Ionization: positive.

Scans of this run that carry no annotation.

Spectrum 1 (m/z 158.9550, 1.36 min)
131.0724 (8)
130.0691 (100)
129.0623 (8)
128.0526 (6)
104.0594 (5)
103.0571 (14)
102.0490 (9)
77.0422 (15)

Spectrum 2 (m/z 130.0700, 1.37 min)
130.0704 (100)
128.0526 (5)
105.0544 (4)
104.0550 (8)
103.0617 (50)
102.0509 (8)
84.0469 (6)
77.0423 (94)

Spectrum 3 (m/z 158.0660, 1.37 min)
131.0729 (5)
130.0692 (100)
129.0619 (8)
128.0546 (10)
103.0572 (24)
102.0488 (8)
77.0411 (21)

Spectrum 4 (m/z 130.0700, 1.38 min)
130.0699 (100)
128.0549 (8)
115.0548 (2)
104.0673 (5)
104.0465 (2)
103.0564 (53)
102.0524 (9)
102.0434 (4)
101.0464 (3)
94.9776 (2)
84.0842 (5)
78.0425 (21)
77.0413 (36)
75.0281 (9)

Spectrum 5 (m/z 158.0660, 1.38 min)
131.0721 (8)
130.0690 (100)
129.0624 (6)
128.0544 (8)
103.0581 (23)
102.0504 (10)
77.0414 (17)

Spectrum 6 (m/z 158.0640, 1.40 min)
131.0730 (10)
130.0690 (100)
129.0603 (5)
128.0531 (8)
103.0579 (24)
102.0492 (6)
77.0417 (15)

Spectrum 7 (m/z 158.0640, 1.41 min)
131.0725 (8)
130.0693 (100)
129.0617 (4)
128.0534 (8)
103.0571 (19)
102.0511 (7)
77.0418 (19)

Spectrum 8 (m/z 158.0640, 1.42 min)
131.0736 (7)
130.0694 (100)
129.0614 (4)
128.0524 (15)
103.0578 (29)
102.0496 (9)
77.0422 (19)

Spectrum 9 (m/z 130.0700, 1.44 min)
130.0702 (96)
128.0551 (10)
105.0710 (7)
103.0583 (57)
102.0478 (26)
101.0408 (6)
91.0561 (14)
89.0433 (4)
77.0410 (100)

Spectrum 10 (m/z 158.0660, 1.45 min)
131.0736 (8)
130.0698 (100)
129.0620 (6)
128.0542 (9)
103.0578 (19)
102.0496 (7)
77.0419 (19)

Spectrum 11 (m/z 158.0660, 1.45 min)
131.0721 (10)
130.0697 (100)
129.0617 (7)
128.0551 (10)
103.0576 (26)
102.0496 (5)
77.0425 (15)

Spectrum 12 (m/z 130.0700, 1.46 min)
130.0700 (100)
128.0567 (9)
127.0557 (3)
116.0715 (2)
112.0819 (2)
104.0575 (5)
103.0571 (43)
102.0504 (7)
101.0452 (2)
91.0637 (2)
89.0411 (5)
84.0471 (2)
77.0407 (30)
76.0346 (2)
51.9704 (2)

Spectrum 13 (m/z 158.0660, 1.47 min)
131.0716 (9)
130.0693 (100)
129.0623 (6)
128.0540 (9)
103.0578 (24)
102.0501 (8)
77.0419 (17)

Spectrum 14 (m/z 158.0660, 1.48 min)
131.0721 (6)
130.0693 (100)
129.0604 (5)
128.0562 (8)
103.0578 (23)
102.0493 (8)
77.0417 (17)

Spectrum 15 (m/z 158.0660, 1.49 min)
131.0732 (7)
130.0690 (100)
129.0610 (7)
128.0538 (7)
103.0576 (28)
102.0499 (7)
77.0417 (17)

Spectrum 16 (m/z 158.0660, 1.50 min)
131.0730 (10)
130.0693 (100)
129.0608 (6)
128.0535 (11)
103.0581 (24)
102.0506 (7)
77.0420 (22)

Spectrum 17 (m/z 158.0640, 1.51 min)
131.0718 (8)
130.0693 (100)
129.0601 (5)
128.0540 (10)
103.0575 (25)
102.0500 (6)
77.0418 (21)

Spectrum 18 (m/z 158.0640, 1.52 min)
131.0728 (9)
130.0693 (100)
129.0605 (6)
128.0535 (8)
103.0576 (25)
102.0497 (7)
77.0417 (19)

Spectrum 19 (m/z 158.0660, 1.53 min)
131.0721 (9)
130.0694 (100)
129.0608 (8)
128.0533 (9)
103.0574 (28)
102.0502 (8)
77.0422 (23)

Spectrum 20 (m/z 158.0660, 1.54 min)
131.0725 (8)
130.0692 (100)
129.0616 (7)
128.0543 (11)
103.0577 (29)
102.0498 (9)
77.0418 (20)

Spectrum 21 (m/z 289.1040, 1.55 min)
289.1049 (9)
262.1082 (10)
261.1194 (15)
243.2551 (10)
234.0951 (10)
233.1223 (10)
231.0887 (10)
218.0777 (14)
212.8785 (13)
211.8629 (14)
170.0618 (21)
159.0636 (18)
158.0649 (100)
144.0468 (10)
130.0697 (57)
117.0602 (15)
104.0516 (16)
88.0779 (16)

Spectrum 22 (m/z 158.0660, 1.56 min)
131.0723 (9)
130.0694 (100)
129.0613 (6)
128.0539 (9)
103.0575 (30)
102.0506 (8)
77.0421 (22)

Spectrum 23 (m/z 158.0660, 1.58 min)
131.0726 (9)
130.0691 (100)
129.0609 (6)
128.0535 (9)
103.0576 (26)
102.0501 (9)
77.0417 (19)

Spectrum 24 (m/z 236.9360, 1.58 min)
218.9269 (56)
213.0729 (12)
201.9217 (30)
200.9178 (100)
193.0797 (23)
178.0796 (8)
168.0810 (8)
167.0672 (12)
139.9534 (14)
138.9668 (9)
138.9548 (27)
136.8941 (8)
132.9103 (12)
130.0727 (7)
121.9418 (8)
94.0651 (9)
91.0548 (11)
82.0583 (8)

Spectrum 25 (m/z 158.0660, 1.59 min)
131.0724 (8)
130.0690 (100)
129.0624 (5)
128.0534 (8)
103.0576 (26)
102.0500 (7)
77.0419 (19)

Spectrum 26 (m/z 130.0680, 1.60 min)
130.0701 (100)
128.0691 (7)
128.0547 (4)
127.0599 (4)
116.0597 (4)
115.0603 (15)
104.0585 (4)
103.0583 (84)
102.0524 (25)
98.9680 (4)
91.0572 (25)
89.0399 (4)
84.0455 (4)
78.0445 (3)
77.0438 (69)
74.0164 (11)

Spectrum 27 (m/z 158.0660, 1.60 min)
131.0715 (6)
130.0691 (100)
129.0620 (5)
128.0536 (7)
103.0579 (23)
102.0503 (6)
77.0419 (19)

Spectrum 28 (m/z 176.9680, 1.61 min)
158.9569 (26)
140.9443 (35)
131.0698 (10)
130.1160 (4)
130.0704 (100)
129.0589 (5)
128.0545 (5)
103.0644 (10)
98.9850 (24)
80.9786 (31)
78.9886 (70)

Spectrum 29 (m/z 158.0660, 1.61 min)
131.0719 (16)
130.0693 (100)
129.0603 (9)
128.0541 (9)
103.0581 (21)
102.0505 (8)
77.0428 (15)

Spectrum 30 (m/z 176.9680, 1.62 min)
158.9543 (18)
158.0643 (12)
140.9454 (57)
131.0712 (11)
130.0692 (82)
124.9534 (7)
118.0692 (11)
104.0595 (4)
103.0563 (8)
98.9887 (30)
93.0379 (4)
80.9872 (10)
80.9780 (22)
79.9910 (5)
78.9868 (100)
60.9750 (5)
